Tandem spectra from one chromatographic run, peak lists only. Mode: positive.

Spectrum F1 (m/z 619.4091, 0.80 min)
#1 619.4119|100
#2 560.1703|24
#3 559.1526|6
#4 59.0644|5
#5 500.1490|4
#6 559.3192|4
#7 558.1715|4
#8 602.3245|3
#9 584.3391|2
#10 416.2177|2
#11 617.1799|2
#12 415.2099|2
#13 559.2050|2

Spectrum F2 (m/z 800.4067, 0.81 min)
#1 415.2104|100
#2 369.1824|62
#3 432.2362|30
#4 386.2079|29
#5 800.4141|28
#6 313.1204|11
#7 119.0857|10
#8 281.1402|8

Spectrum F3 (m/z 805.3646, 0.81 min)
#1 437.1924|100
#2 805.3649|31
#3 391.1714|12

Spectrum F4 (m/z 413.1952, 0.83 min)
#1 133.0657|100
#2 413.1955|94
#3 279.1218|82
#4 263.1272|37
#5 395.1821|17
#6 353.2246|8
#7 396.3144|8
#8 111.0466|7
#9 119.0883|6
#10 129.0584|6
#11 69.0372|5
#12 81.0330|5
#13 135.0811|4

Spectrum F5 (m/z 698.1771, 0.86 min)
#1 638.1567|100
#2 698.1774|51
#3 594.1652|18
#4 521.1356|13
#5 656.1636|10

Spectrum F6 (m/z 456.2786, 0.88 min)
#1 88.1134|100
#2 421.3298|98
#3 439.3405|88
#4 403.3188|77
#5 59.0648|45
#6 385.3070|41
#7 375.3212|32
#8 119.0851|28
#9 223.1704|28
#10 156.1375|24
#11 397.1988|18
#12 251.2036|13
#13 367.3109|13
#14 235.2115|12

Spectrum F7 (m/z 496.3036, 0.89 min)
#1 496.3027|100
#2 100.1132|17
#3 397.2027|5
#4 437.1974|4
#5 119.0850|3
#6 263.1273|3
#7 438.1907|3
#8 461.3586|2
#9 83.0884|1
#10 197.1901|1
#11 479.3464|1
#12 478.3601|1
#13 443.3157|1
#14 415.3545|1

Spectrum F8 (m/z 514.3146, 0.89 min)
#1 514.3154|100
#2 100.1139|19
#3 415.2119|19
#4 119.0862|8
#5 497.3681|3
#6 135.0818|2
#7 281.1371|2
#8 83.0877|2
#9 505.8670|1
#10 371.2278|1
#11 133.0875|1

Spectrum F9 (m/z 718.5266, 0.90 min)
#1 718.5239|100
#2 621.3956|21
#3 617.1783|16
#4 616.1776|9
#5 701.3541|4
#6 683.3925|4
#7 159.1397|2
#8 701.4755|2
#9 701.5062|2
#10 217.1777|1
#11 716.2198|1
#12 173.1536|1
#13 683.4453|1
#14 595.2369|1

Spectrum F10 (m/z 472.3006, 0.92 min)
#1 455.2641|100
#2 88.1135|52
#3 455.3561|16
#4 88.0770|14
#5 419.3514|14
#6 303.1546|11
#7 251.1245|10
#8 391.3582|10
#9 437.2398|10
#10 74.0976|10
#11 171.1017|7
#12 321.2417|6
#13 437.3611|5
#14 321.1663|5

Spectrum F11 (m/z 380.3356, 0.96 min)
#1 363.3113|100
#2 380.3326|58
#3 195.1224|41
#4 339.2113|29
#5 321.2050|21
#6 133.0841|16
#7 151.0978|16
#8 88.1154|14
#9 251.0471|13
#10 345.2560|11
#11 177.1130|8
#12 127.0883|8
#13 321.2418|6
#14 320.2516|6

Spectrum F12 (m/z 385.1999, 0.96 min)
#1 133.0643|100
#2 251.1270|65
#3 265.1424|9
#4 367.1933|5
#5 332.2618|4

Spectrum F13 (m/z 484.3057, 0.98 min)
#1 484.3056|100
#2 467.3682|85
#3 431.3507|65
#4 449.3641|42
#5 403.3571|36
#6 413.3427|33
#7 88.1135|27
#8 100.1136|17
#9 389.3394|11
#10 421.3650|10
#11 327.1983|7
#12 395.3342|4
#13 385.1924|4
#14 173.1532|4

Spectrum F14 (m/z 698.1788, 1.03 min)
#1 638.1568|100
#2 698.1783|45
#3 594.1662|20
#4 521.1364|13
#5 656.1648|10

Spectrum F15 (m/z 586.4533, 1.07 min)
#1 274.2736|100
#2 569.4191|90
#3 173.1542|24
#4 159.1349|20
#5 115.1118|19
#6 371.2203|15
#7 59.0537|14
#8 308.2835|14
#9 569.3794|13
#10 551.3503|12
#11 526.3441|12
#12 465.2859|11
#13 307.2453|9
#14 569.2877|9

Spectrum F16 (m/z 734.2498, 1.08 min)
#1 616.1748|100
#2 638.1540|40
#3 674.2207|30
#4 734.2498|13
#5 594.1678|7
#6 521.1388|5

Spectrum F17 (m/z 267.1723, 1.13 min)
#1 98.9845|100
#2 267.1741|47
#3 155.0481|30
#4 211.1104|27
#5 249.2214|7
#6 133.0634|5

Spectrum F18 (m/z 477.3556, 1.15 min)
#1 477.3503|100
#2 460.2917|29
#3 468.8460|11
#4 219.1749|5
#5 261.1218|3
#6 249.1671|2
#7 459.3079|2
#8 442.2924|2
#9 147.1006|2
#10 234.0747|2
#11 441.3572|1
#12 59.0505|1
#13 193.0998|1
#14 321.2316|1

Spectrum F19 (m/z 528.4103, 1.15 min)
#1 528.4029|100
#2 511.3931|55
#3 493.3853|36
#4 387.2808|21
#5 475.3729|18
#6 386.2777|10
#7 339.2858|10
#8 519.8815|8
#9 349.3086|6
#10 250.1775|6
#11 457.3584|6
#12 133.0848|5
#13 439.3484|4
#14 405.3652|4

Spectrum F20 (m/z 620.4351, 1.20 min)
#1 585.3975|100
#2 620.4331|53
#3 499.3224|16
#4 527.3563|12
#5 603.4059|9
#6 329.2333|7
#7 315.2159|6
#8 540.4422|4

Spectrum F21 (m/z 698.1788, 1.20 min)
#1 638.1566|100
#2 698.1777|47
#3 594.1650|19
#4 521.1388|13
#5 656.1631|11

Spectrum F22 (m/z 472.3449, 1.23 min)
#1 472.3392|100
#2 455.2412|39
#3 455.3696|31
#4 419.3516|16
#5 119.0854|15
#6 395.3514|15
#7 401.3390|11
#8 391.3555|10
#9 377.3411|8
#10 437.3633|6
#11 367.3586|3
#12 133.0643|3
#13 418.3748|3
#14 88.1133|3

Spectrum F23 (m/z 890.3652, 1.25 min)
#1 890.3604|100
#2 638.1575|67
#3 617.1800|15
#4 616.1731|9
#5 594.1673|8
#6 274.2738|6
#7 656.1644|6
#8 521.1475|4
#9 448.3402|4

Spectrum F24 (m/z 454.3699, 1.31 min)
#1 454.3723|100
#2 283.1729|58
#3 437.3483|42
#4 133.0854|17
#5 89.0610|8
#6 419.3196|7
#7 413.2641|6
#8 177.1137|6
#9 195.1211|3
#10 100.1162|3
#11 401.3094|2
#12 391.3157|2

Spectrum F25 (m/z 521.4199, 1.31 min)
#1 184.0728|100
#2 503.3307|33
#3 185.0757|28
#4 104.1080|10
#5 124.9998|4

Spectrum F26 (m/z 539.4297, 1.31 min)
#1 521.4132|100
#2 539.4243|68
#3 503.4051|52
#4 504.4087|34
#5 485.4005|16
#6 522.4180|13
#7 391.3541|11
#8 319.1992|10
#9 223.1688|10
#10 479.3000|10
#11 468.3907|10
#12 467.3851|9
#13 457.3414|7
#14 486.3958|7

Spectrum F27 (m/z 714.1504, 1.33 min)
#1 714.1442|100
#2 654.1244|100
#3 610.1395|16
#4 672.1362|10

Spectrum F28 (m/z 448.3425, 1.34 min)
#1 431.1754|100
#2 448.3421|100
#3 375.1115|19
#4 223.0519|7
#5 319.0486|6
#6 335.1750|5
#7 279.1150|5

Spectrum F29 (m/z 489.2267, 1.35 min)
#1 472.2947|100
#2 489.2263|84
#3 392.3441|28
#4 59.0638|19
#5 409.3705|13
#6 416.2059|8
#7 257.1742|5

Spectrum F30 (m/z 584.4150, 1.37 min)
#1 100.1134|100
#2 525.2250|64
#3 566.3896|44
#4 298.1229|39
#5 524.2574|27
#6 567.4570|26
#7 297.1223|25
#8 299.1340|20
#9 549.4637|19
#10 531.4316|18
#11 567.4100|17
#12 415.2225|17
#13 524.2252|17
#14 549.3754|13

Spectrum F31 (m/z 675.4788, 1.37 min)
#1 615.1798|100
#2 675.4739|97
#3 616.1729|39
#4 617.1754|34
#5 658.3895|12
#6 614.1914|7
#7 59.0629|4

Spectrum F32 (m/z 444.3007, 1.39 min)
#1 347.3125|100
#2 364.3434|42
#3 151.0960|17
#4 427.2244|15
#5 427.2773|14
#6 371.1558|12
#7 427.3644|8
#8 89.0634|7
#9 119.0867|6
#10 133.0868|6
#11 171.1134|5
#12 285.2771|4

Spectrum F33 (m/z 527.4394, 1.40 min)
#1 527.4393|100
#2 59.0629|20
#3 386.2788|14
#4 468.2741|11
#5 510.4078|6
#6 219.1744|5
#7 509.2847|5
#8 430.3035|5
#9 104.1068|3
#10 510.3797|3
#11 338.2834|2
#12 467.3012|2
#13 161.0245|2
#14 385.2613|1

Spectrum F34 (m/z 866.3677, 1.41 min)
#1 638.1566|100
#2 866.3633|100
#3 594.1641|14
#4 656.1606|11
#5 521.1390|7

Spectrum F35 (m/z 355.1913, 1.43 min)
#1 187.0744|100
#2 273.1801|64
#3 159.1189|44
#4 243.1333|41
#5 133.0644|26
#6 188.1180|20
#7 119.0841|18
#8 151.0776|17
#9 160.1232|15
#10 205.1205|13
#11 337.2746|11
#12 59.0619|10
#13 169.0960|8
#14 152.0695|7

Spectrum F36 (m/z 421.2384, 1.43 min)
#1 361.1773|100
#2 301.1986|27
#3 403.3141|19
#4 385.3074|15
#5 403.3353|13
#6 326.0436|9
#7 317.1771|8
#8 300.9898|7
#9 259.1585|6
#10 338.9767|5
#11 404.2368|5
#12 361.2064|5
#13 361.2668|5
#14 297.1834|4

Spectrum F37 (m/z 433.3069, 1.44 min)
#1 416.2126|100
#2 433.3074|35
#3 228.1483|34
#4 119.0858|30
#5 120.0886|23
#6 135.0798|13
#7 415.3619|11
#8 284.1694|9
#9 136.0823|9
#10 340.2362|8
#11 282.1381|6
#12 283.1668|5
#13 107.0848|5
#14 373.2114|5

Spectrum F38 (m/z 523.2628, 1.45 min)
#1 523.2657|100
#2 505.4170|2
#3 186.0774|2
#4 184.0715|2
#5 505.3413|1
#6 521.5903|1
#7 185.0757|1
#8 59.0634|1
#9 463.2098|1
#10 505.4426|1
#11 505.3666|1
#12 487.3689|1
#13 392.3533|1
#14 356.2676|1

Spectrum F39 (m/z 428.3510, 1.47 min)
#1 187.0745|100
#2 267.1621|92
#3 368.1974|78
#4 428.3511|69
#5 243.1364|55
#6 299.2006|50
#7 327.1841|34
#8 355.2614|25
#9 411.2140|21
#10 367.1939|10
#11 393.3329|9
#12 411.2710|7
#13 375.3276|6
#14 100.1124|5

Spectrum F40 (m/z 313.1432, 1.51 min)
#1 149.0230|100
#2 91.0554|66
#3 313.1471|37
#4 205.0848|20

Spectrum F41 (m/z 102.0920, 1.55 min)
#1 60.0480|100
#2 102.0935|54
#3 60.0844|17
#4 58.0676|11
#5 74.0983|7

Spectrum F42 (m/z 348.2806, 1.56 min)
#1 348.2789|100
#2 330.9975|25
#3 98.9830|12
#4 331.2923|12
#5 253.0002|10
#6 313.2674|9
#7 113.0574|9
#8 331.2487|7
#9 88.1149|5
#10 176.9898|5
#11 131.0776|2
#12 265.1249|2
#13 255.2605|2
#14 247.1271|2

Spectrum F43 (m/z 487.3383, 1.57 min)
#1 487.3350|100
#2 470.3925|35
#3 434.3692|24
#4 416.3553|14
#5 367.1962|9
#6 245.1509|8
#7 452.3790|7
#8 406.3693|6
#9 263.1649|6
#10 265.1767|5
#11 368.2027|4
#12 237.1434|4
#13 247.1608|3
#14 369.2025|3

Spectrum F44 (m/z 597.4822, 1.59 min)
#1 496.3395|100
#2 59.0627|41
#3 184.0748|20
#4 535.2996|20
#5 478.3255|15
#6 104.1081|12
#7 362.1712|11
#8 334.1710|11
#9 433.2752|8
#10 219.1751|8
#11 497.3359|8
#12 580.4462|7
#13 479.3411|6
#14 367.1970|6

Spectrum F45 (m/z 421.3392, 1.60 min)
#1 421.3399|100
#2 363.3330|17
#3 318.2773|10
#4 361.1735|7
#5 404.3094|3
#6 296.2984|3
#7 126.0519|2
#8 403.3478|2
#9 321.1474|2
#10 326.0367|1
#11 169.0299|1
#12 386.2638|1
#13 385.3073|1

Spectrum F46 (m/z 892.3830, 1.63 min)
#1 892.3787|100
#2 638.1563|85
#3 594.1611|10
#4 656.1609|8
#5 521.1304|5

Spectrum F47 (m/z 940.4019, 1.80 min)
#1 660.1406|100
#2 636.1627|66
#3 678.1439|18
#4 518.3227|11
#5 616.1641|11
#6 592.1682|7
#7 817.3934|5
#8 521.1353|5
#9 519.1401|4

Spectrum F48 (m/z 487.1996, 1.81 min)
#1 487.2008|100
#2 219.0559|12
#3 353.1311|8
#4 470.3770|2
#5 470.4028|1
#6 434.3713|1
#7 470.2609|1
#8 171.1358|1
#9 443.3173|1
#10 383.1910|1
#11 153.1291|1
#12 275.1371|1
#13 392.3628|1
#14 443.3416|1

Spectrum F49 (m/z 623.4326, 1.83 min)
#1 343.1937|100
#2 522.3537|5

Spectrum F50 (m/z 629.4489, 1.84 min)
#1 349.2109|100
#2 544.3386|45
#3 485.2640|12
#4 325.2095|11
#5 326.2153|5
#6 569.3029|5
#7 612.4721|4
#8 594.4854|4
#9 558.4559|4

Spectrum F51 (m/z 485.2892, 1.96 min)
#1 485.2832|100
#2 133.1007|46
#3 285.1824|27
#4 468.3804|20
#5 286.1801|16
#6 432.3582|10
#7 426.1227|8
#8 450.3702|7
#9 369.2052|6
#10 89.0626|6
#11 215.1599|5
#12 284.1686|5
#13 189.1147|4
#14 171.0980|4

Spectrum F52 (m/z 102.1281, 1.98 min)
#1 60.0485|100
#2 102.1293|69
#3 60.0844|12
#4 58.0691|10
#5 74.0994|7

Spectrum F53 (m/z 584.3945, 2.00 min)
#1 584.3943|100
#2 549.4521|39
#3 567.4630|32
#4 100.1150|12
#5 485.2793|11
#6 485.4353|7
#7 297.1250|6
#8 531.4340|5
#9 407.3201|5
#10 548.2999|4
#11 511.3517|3
#12 104.1077|3
#13 371.2218|3
#14 251.1986|3

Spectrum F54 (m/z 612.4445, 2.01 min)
#1 577.4788|100
#2 612.4474|90
#3 595.4868|88
#4 559.4659|41
#5 511.3632|23
#6 510.3561|21
#7 391.3573|15
#8 421.3584|12
#9 552.2863|12
#10 511.2064|11
#11 375.3703|11
#12 357.3419|9
#13 100.1137|9
#14 531.4537|9

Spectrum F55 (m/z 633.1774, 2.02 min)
#1 616.1732|100
#2 633.1768|40
#3 571.1771|14
#4 498.1471|9
#5 557.1623|7
#6 615.1671|5

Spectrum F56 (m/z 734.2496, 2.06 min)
#1 616.1728|100
#2 674.2284|23
#3 638.1606|11
#4 734.2499|10

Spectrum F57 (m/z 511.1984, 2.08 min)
#1 184.0732|100
#2 511.1972|66
#3 493.3461|64
#4 185.0760|29
#5 455.1349|26
#6 104.1085|21
#7 124.9999|7
#8 328.2919|6
#9 105.1117|6

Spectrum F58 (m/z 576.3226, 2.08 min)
#1 576.3224|100
#2 531.2715|24
#3 88.1137|20
#4 119.0855|9
#5 263.1269|4
#6 397.1978|4
#7 133.0644|2
#8 411.1794|2
#9 433.1578|1
#10 307.1144|1

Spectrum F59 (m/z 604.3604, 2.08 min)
#1 604.3604|100
#2 524.4536|15
#3 74.0983|12
#4 507.4268|6
#5 531.2704|4
#6 119.0878|1
#7 569.3992|1
#8 473.2505|1
#9 532.3199|1
#10 116.1429|1
#11 397.2024|1
#12 313.3151|1
#13 243.1051|1
#14 177.1128|1

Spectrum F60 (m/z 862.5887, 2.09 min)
#1 532.3334|100
#2 473.2621|10
#3 862.6000|10
#4 332.3280|10
#5 606.2469|6
#6 827.5430|6
#7 548.3058|4
#8 533.3377|4

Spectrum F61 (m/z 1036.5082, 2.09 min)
#1 531.2721|100
#2 548.2983|41
#3 1036.5044|37
#4 397.1988|6

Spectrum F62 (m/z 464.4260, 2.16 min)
#1 171.1378|100
#2 429.3380|43
#3 464.4240|37
#4 447.3451|31
#5 88.1144|29
#6 292.2988|28
#7 401.3386|25
#8 383.3297|21
#9 411.3225|21
#10 310.3120|19
#11 446.2953|18
#12 390.2748|15
#13 403.3553|8
#14 345.2095|8

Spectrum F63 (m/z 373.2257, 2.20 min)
#1 295.1938|100
#2 355.2107|42
#3 313.2014|18
#4 356.2867|13
#5 338.2712|11
#6 264.2326|10
#7 356.1184|8
#8 332.2785|8
#9 355.2592|7
#10 263.2331|5
#11 332.2559|5
#12 109.1050|4

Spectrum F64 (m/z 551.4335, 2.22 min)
#1 295.1940|100
#2 551.4341|78
#3 534.2891|30
#4 534.1929|16
#5 383.1858|8
#6 119.0871|7

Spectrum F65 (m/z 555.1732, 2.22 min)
#1 555.1735|100
#2 404.1664|23
#3 497.2790|3
#4 421.2010|2
#5 299.1921|1
#6 538.4183|1
#7 453.1723|1

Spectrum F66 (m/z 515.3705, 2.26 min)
#1 515.3682|100
#2 265.1770|18
#3 273.1819|12
#4 247.1672|12
#5 291.1957|7
#6 453.2021|4
#7 411.1710|3
#8 293.2053|2
#9 498.4243|2
#10 101.1070|2
#11 329.1984|2
#12 245.1449|1
#13 480.4131|1
#14 455.1863|1

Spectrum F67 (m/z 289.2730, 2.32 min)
#1 107.0731|100
#2 121.1024|54
#3 254.2047|47
#4 272.1104|32
#5 145.1026|23
#6 71.0866|16
#7 247.1123|15
#8 89.0548|9

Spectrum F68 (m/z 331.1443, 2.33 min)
#1 331.1458|100
#2 220.1252|60
#3 235.1481|52
#4 314.1476|27
#5 149.0229|17
#6 150.0271|15
#7 91.0549|13
#8 205.0953|11
#9 92.0593|10
#10 206.0893|10
#11 98.9858|8
#12 237.1636|7
#13 281.1139|6
#14 236.1212|5

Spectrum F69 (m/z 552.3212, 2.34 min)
#1 552.3229|100
#2 535.2936|26
#3 511.1969|25
#4 88.1137|25
#5 455.1368|10
#6 184.0747|6
#7 235.1401|6
#8 535.4006|6
#9 492.2921|5
#10 119.0847|5
#11 492.2189|4
#12 479.1907|4
#13 535.4464|3
#14 516.3198|3

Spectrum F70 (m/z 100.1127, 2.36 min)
#1 55.0577|100
#2 83.0875|70
#3 100.1135|70
#4 53.0446|6
#5 59.0618|5

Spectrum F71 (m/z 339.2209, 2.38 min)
#1 321.2079|100
#2 283.1589|7
#3 158.9988|7
#4 219.0200|6

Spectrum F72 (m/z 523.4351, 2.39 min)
#1 523.4308|100
#2 505.4261|90
#3 403.2090|73
#4 463.2210|37
#5 469.4010|27
#6 59.0632|18
#7 487.4107|13
#8 463.1369|13
#9 184.0710|10
#10 345.2766|10
#11 463.2944|10
#12 506.2431|8
#13 451.3838|6
#14 379.2667|5

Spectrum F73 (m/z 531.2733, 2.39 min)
#1 531.2711|100
#2 119.0854|54
#3 472.3090|16
#4 133.0662|16
#5 411.1780|12
#6 263.1270|8
#7 397.2025|8
#8 307.1154|7
#9 235.1492|6
#10 348.3099|4
#11 471.3386|3
#12 514.3318|3
#13 490.3361|3
#14 495.3478|3

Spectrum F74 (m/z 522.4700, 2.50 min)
#1 522.4712|100
#2 184.0725|64
#3 505.2351|54
#4 88.1140|53
#5 491.7928|38
#6 459.2159|25
#7 506.3525|20
#8 477.2189|17
#9 505.4129|16
#10 504.3509|13
#11 449.1280|13
#12 504.4112|11
#13 379.0887|11
#14 487.4031|11

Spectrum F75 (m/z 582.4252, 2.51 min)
#1 524.3693|100
#2 184.0740|14
#3 526.1697|9
#4 582.4258|8
#5 520.2761|8
#6 337.0226|5
#7 506.3526|4

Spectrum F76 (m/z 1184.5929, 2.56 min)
#1 531.2725|100
#2 1184.5947|48
#3 548.2977|14
#4 397.1999|5
#5 637.3058|4

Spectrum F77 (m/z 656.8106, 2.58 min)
#1 639.3077|100
#2 637.3017|97
#3 640.3087|55
#4 583.2462|37
#5 581.2396|35
#6 656.8073|26
#7 616.1714|18
#8 584.2473|14
#9 654.3307|13
#10 638.3071|12
#11 582.2457|9
#12 525.1814|8
#13 527.1813|8
#14 526.1772|5

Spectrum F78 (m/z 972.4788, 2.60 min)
#1 637.3023|100
#2 654.3293|30
#3 972.4765|22
#4 581.2405|15
#5 638.3064|13
#6 655.3302|4

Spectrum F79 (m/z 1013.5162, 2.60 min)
#1 637.3018|100
#2 736.4068|97
#3 1013.5067|49
#4 974.9230|38
#5 659.2816|36
#6 654.3309|28
#7 737.4107|14
#8 581.2335|13
#9 638.3076|10
#10 975.4385|7
#11 376.3186|6
#12 377.2962|5
#13 377.3160|4

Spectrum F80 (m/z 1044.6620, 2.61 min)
#1 408.3666|100
#2 391.3408|56
#3 984.5262|23
#4 637.3018|22
#5 1044.6581|21
#6 195.1221|19
#7 654.3276|9

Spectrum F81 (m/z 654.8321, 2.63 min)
#1 638.3073|100
#2 637.3035|76
#3 581.2419|41
#4 582.2457|31
#5 525.1804|12
#6 526.1838|8
#7 337.0242|4
#8 393.0866|4

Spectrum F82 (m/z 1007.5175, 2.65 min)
#1 637.3033|100
#2 724.4030|71
#3 370.3005|42
#4 369.2969|35
#5 1007.5164|29
#6 654.3322|28
#7 947.5051|19
#8 371.3061|15
#9 638.3085|15
#10 581.2301|9
#11 655.3380|8
#12 659.2901|7
#13 581.2474|6
#14 736.2635|5

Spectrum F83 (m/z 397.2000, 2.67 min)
#1 397.2028|100
#2 119.0853|66
#3 263.1329|9
#4 135.0803|8
#5 133.0667|8
#6 111.0436|8
#7 59.0651|7
#8 380.2294|7
#9 379.3574|7
#10 315.2253|6
#11 233.0247|5
#12 337.2684|5
#13 337.2852|3
#14 296.1869|3

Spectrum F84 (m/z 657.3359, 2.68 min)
#1 640.3115|100
#2 616.1738|48
#3 584.2491|33
#4 657.3400|30
#5 583.2486|8
#6 637.3044|7
#7 638.3074|6

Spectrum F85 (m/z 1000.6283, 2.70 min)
#1 364.3429|100
#2 347.3167|60
#3 1000.6290|58
#4 151.0977|36
#5 617.1658|15
#6 659.2832|9
#7 618.1911|7
#8 363.2927|5

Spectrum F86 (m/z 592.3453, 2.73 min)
#1 433.1533|100
#2 575.4634|80
#3 557.4524|65
#4 592.3375|56
#5 377.0907|50
#6 533.2828|17
#7 575.2889|13
#8 539.4460|13
#9 321.0266|11
#10 531.2727|7
#11 119.0842|6
#12 184.0704|5
#13 171.1015|5
#14 387.3621|5

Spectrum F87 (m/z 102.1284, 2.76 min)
#1 102.1292|100
#2 60.0479|68
#3 60.0849|17
#4 58.0678|10
#5 74.0986|7

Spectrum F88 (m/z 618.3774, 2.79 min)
#1 618.3736|100
#2 88.1137|34
#3 531.2754|12
#4 559.1714|7
#5 88.0769|3
#6 397.1978|2
#7 119.0836|2
#8 558.1699|2

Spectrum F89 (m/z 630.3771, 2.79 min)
#1 630.3765|100
#2 531.2742|49
#3 100.1134|14
#4 119.0865|9
#5 397.2024|7
#6 263.1281|3
#7 411.1810|2
#8 133.0654|2

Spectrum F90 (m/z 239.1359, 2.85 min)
#1 239.1398|100
#2 163.0771|32
#3 222.1534|17
#4 105.0347|14
#5 84.0826|11
#6 155.0450|11
#7 127.0531|10
#8 170.0761|8
#9 197.1353|7
#10 152.0722|6
#11 197.0860|5
#12 110.0297|5
#13 77.0412|5
#14 165.0879|4

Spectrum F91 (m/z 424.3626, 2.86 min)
#1 424.3593|100
#2 239.1491|59
#3 407.3278|34
#4 133.0850|14
#5 89.0605|8
#6 407.3638|4
#7 325.2888|4
#8 323.2301|3
#9 406.3425|3

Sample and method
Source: Homo sapiens
This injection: clinical group: control (non-SIDS death); method: positive mode; material: postmortem serum
Data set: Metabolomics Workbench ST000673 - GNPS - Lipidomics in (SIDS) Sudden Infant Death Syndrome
